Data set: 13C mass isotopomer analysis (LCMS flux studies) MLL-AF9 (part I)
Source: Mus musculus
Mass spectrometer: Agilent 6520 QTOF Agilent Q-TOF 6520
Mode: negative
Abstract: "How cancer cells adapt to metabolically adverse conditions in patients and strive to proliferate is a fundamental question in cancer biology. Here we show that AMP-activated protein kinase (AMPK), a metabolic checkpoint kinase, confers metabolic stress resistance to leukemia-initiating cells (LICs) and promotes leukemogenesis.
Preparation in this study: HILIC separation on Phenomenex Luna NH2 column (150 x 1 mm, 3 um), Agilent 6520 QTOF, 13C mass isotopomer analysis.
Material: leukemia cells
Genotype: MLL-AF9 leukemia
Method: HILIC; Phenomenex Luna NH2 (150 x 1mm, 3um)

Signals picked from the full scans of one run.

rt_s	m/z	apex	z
1136	402.993	3.7e3	1
1136	489.273	2.3e3	-
1136	472.249	2.2e3	-
1136	382.550	1.2e3	-
1137	531.283	1.3e3	-
1138	347.088	1.8e3	-
1138	235.179	1.3e3	-
1139	444.238	1.9e3	-
1139	173.957	1.4e3	-
1139	327.031	1.3e3	-
1139	471.256	1.3e3	-
1140	766.105	2.4e3	1
1140	271.158	1.6e3	-
1140	317.097	1.6e3	-
1141	274.051	2.8e3	-
1141	304.062	1.4e3	-
1141	423.096	1.3e3	-
1142	389.121	1.4e3	-
1142	214.914	1.4e3	-
1142	344.032	1.3e3	-
1143	157.122	2.0e3	-
1144	635.248	1.3e3	-
1146	112.896	2.4e3	-
1146	371.538	1.7e3	2
1147	744.085	4.6e3	1
1147	782.039	2.7e3	-
1147	119.032	1.4e3	-
1148	248.045	1.3e3	-
1149	325.032	2.9e3	-
1152	271.158	1.9e3	-
1158	119.035	2.0e3	-
1159	636.245	1.9e3	-
1161	214.912	1.4e3	-
1163	271.157	1.9e3	-
1166	261.057	1.5e3	-
1172	235.181	1.3e3	-
1173	275.935	1.4e3	-
1175	329.921	2.9e3	-
1175	174.953	2.1e3	-
1176	325.030	2.3e3	-
1179	274.053	1.9e3	-
1179	347.093	1.5e3	-
1179	499.278	1.3e3	-
1181	331.105	2.5e3	-
1182	489.274	2.0e3	-
1183	521.982	3.8e3	1
1184	559.935	1.4e3	-
1187	444.234	1.8e3	-
1188	276.050	1.4e3	-
1189	313.909	1.8e3	-
1189	670.222	1.6e3	1
1193	198.954	1.7e3	-
1193	389.121	1.6e3	-
1193	196.904	1.3e3	-
1194	314.905	3.2e3	-
1194	233.923	1.3e3	-
1195	195.812	1.9e3	-
1195	501.264	1.7e3	-
1195	347.089	1.5e3	-
1196	329.092	1.8e3	-
1197	517.269	1.4e3	-
1199	503.273	2.6e3	-
1201	529.288	1.9e3	-
1201	174.954	1.7e3	-
1201	329.095	1.5e3	-
1202	173.955	2.0e3	-
1202	271.157	1.9e3	-
1203	192.956	1.4e3	-
1203	390.128	1.3e3	-
1203	471.256	1.3e3	-
1204	472.247	1.8e3	-
1205	276.931	5.1e3	-
1205	444.240	1.6e3	-
1205	277.930	1.3e3	-
1207	358.155	1.5e3	-
1208	488.271	1.4e3	-
1209	486.248	1.7e3	-
1214	234.922	1.5e3	-
1216	197.807	1.6e3	-
1216	956.975	1.2e3	-
1217	276.930	5.5e3	-
1218	175.042	4.0e3	-
1218	255.230	2.0e3	-
1218	331.101	1.9e3	-
1219	345.089	2.7e3	-
1223	311.911	2.4e3	-
1224	672.222	1.3e3	-
1225	347.094	1.3e3	-
1226	314.905	3.8e3	-
1226	234.925	1.3e3	-
1228	329.921	2.8e3	-
1228	174.953	2.0e3	-
1228	173.957	1.8e3	-
1229	261.056	1.5e3	-
1230	423.093	1.3e3	-
1231	275.937	1.5e3	-
1232	174.950	1.6e3	-
1232	617.238	1.3e3	-
1233	195.809	1.5e3	-
1234	255.234	1.7e3	-
